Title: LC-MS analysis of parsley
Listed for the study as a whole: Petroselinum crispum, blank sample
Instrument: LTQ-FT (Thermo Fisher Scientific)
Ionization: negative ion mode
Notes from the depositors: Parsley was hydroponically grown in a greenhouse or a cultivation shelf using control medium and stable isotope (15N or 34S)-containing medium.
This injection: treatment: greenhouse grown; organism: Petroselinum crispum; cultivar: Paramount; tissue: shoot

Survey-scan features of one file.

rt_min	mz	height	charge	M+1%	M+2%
52.09	995.3373	1.4e5	1	54	19
52.09	905.3646	7.1e4	1	45	-
52.09	585.2201	4.0e4	-	-	-
52.09	803.2732	3.7e4	-	-	-
52.09	938.3124	1.8e4	-	-	-
52.09	1001.3322	1.3e4	-	-	-
52.09	609.1432	1.3e4	-	-	-
52.16	1098.3733	4.1e4	-	-	-
52.16	767.2046	3.9e4	-	-	-
52.16	631.2393	2.4e4	-	-	-
52.16	606.7252	1.3e4	-	-	-
52.16	696.3474	1.1e4	-	-	-
52.24	577.2869	4.3e4	-	-	-
52.24	510.2184	3.4e4	-	-	-
52.31	1153.2650	1.4e5	1	65	-
52.31	1297.3031	1.2e5	1	69	44
52.31	587.1408	1.2e5	1	21	-
52.31	648.1619	1.1e5	-	-	-
52.31	941.4592	1.1e5	-	-	-
52.31	1355.3504	1.0e5	-	-	-
52.31	1099.3794	8.6e4	-	-	-
52.31	813.3766	7.0e4	1	40	-
52.31	717.2019	4.2e4	1	39	-
52.31	635.2564	4.2e4	-	-	-
52.31	483.1997	3.4e4	1	29	-
52.31	441.2496	3.2e4	-	-	-
52.31	315.1814	2.1e4	-	-	-
52.31	769.3828	1.5e4	-	-	-
52.38	577.2146	1.1e5	1	29	-
52.38	1139.3737	7.9e4	-	-	-
52.38	533.2242	6.7e4	1	28	-
52.38	661.1776	3.6e4	-	-	-
52.38	709.1694	3.1e4	-	-	-
52.38	1257.4729	2.9e4	1	83	-
52.38	443.0985	2.2e4	-	-	-
52.38	1183.3710	9.4e3	-	-	-
52.44	907.2858	1.5e5	1	50	-
52.44	669.1454	7.8e4	1	33	-
52.44	1043.2260	5.2e4	-	-	-
52.44	1265.3094	2.9e4	-	-	-
52.44	737.3232	2.5e4	-	-	-
52.51	797.2303	1.4e5	1	44	13
52.51	610.1593	4.6e4	2	60	-
52.51	1117.3905	4.3e4	-	-	-
52.51	765.3545	2.7e4	-	-	-
52.51	487.2480	1.1e4	-	-	-
52.58	1241.2805	7.6e4	1	57	-
52.58	791.2783	3.5e4	-	-	-
52.58	545.1291	1.5e4	-	-	-
52.58	415.1038	1.4e4	-	-	-
52.65	1141.3980	1.2e5	1	59	-
52.65	313.0720	5.1e4	-	-	-
52.65	579.2283	3.0e4	-	-	-
52.65	1443.3570	3.0e4	-	-	-
52.65	849.2456	2.7e4	-	-	-
52.71	845.3787	1.2e5	1	40	-
52.71	941.2678	1.1e5	1	54	15
52.71	1091.3218	9.0e4	-	-	-
52.71	397.1505	4.1e4	-	-	-
52.71	311.1499	3.4e4	-	-	-
52.71	1047.3002	2.3e4	-	-	-
52.71	805.2524	1.6e4	-	-	-
52.71	647.2928	1.3e4	-	-	-
52.71	723.3773	1.0e4	-	-	-
52.77	1207.2764	9.4e4	1	59	21
52.77	819.2117	9.0e4	1	36	-
52.77	527.2436	7.6e4	-	-	-
52.77	559.1459	7.2e4	2	57	-
52.77	603.1351	6.9e4	2	70	-
52.77	627.2305	2.2e4	-	-	-
52.77	671.2191	1.9e4	-	-	-
52.77	573.1223	1.4e4	-	-	-
52.85	709.1619	9.8e4	-	-	-
52.85	383.1349	8.5e4	-	-	-
52.85	581.1401	4.5e4	1	35	-
52.85	713.3042	4.3e4	-	-	-
52.85	969.2215	2.6e4	-	-	-
52.85	573.2543	2.4e4	-	-	-
52.85	743.3482	1.5e4	-	-	-
52.85	593.1568	1.1e4	-	-	-
52.93	699.2505	6.2e4	-	-	-
52.93	493.3015	2.6e4	-	-	-
52.93	531.2791	1.7e4	-	-	-
52.93	733.2875	9.9e3	-	-	-
53.01	791.2034	1.5e5	1	40	12
53.01	687.2858	7.4e4	1	32	10
53.01	553.2133	5.6e4	1	34	-
53.01	577.2866	4.9e4	1	26	-
53.01	567.1714	4.8e4	-	-	-
53.01	747.2124	3.5e4	-	-	-
53.01	509.2245	3.5e4	-	-	-
53.01	1145.3205	2.5e4	-	-	-
53.01	293.0886	1.0e4	-	-	-
53.09	779.2037	1.4e5	1	42	71
53.09	413.1453	9.4e4	1	20	-
53.09	607.1650	4.8e4	1	34	-
53.09	735.2055	2.9e4	1	30	-
53.09	919.2847	2.7e4	-	-	-
53.09	481.2305	1.7e4	-	-	-
53.09	921.3051	1.7e4	-	-	-
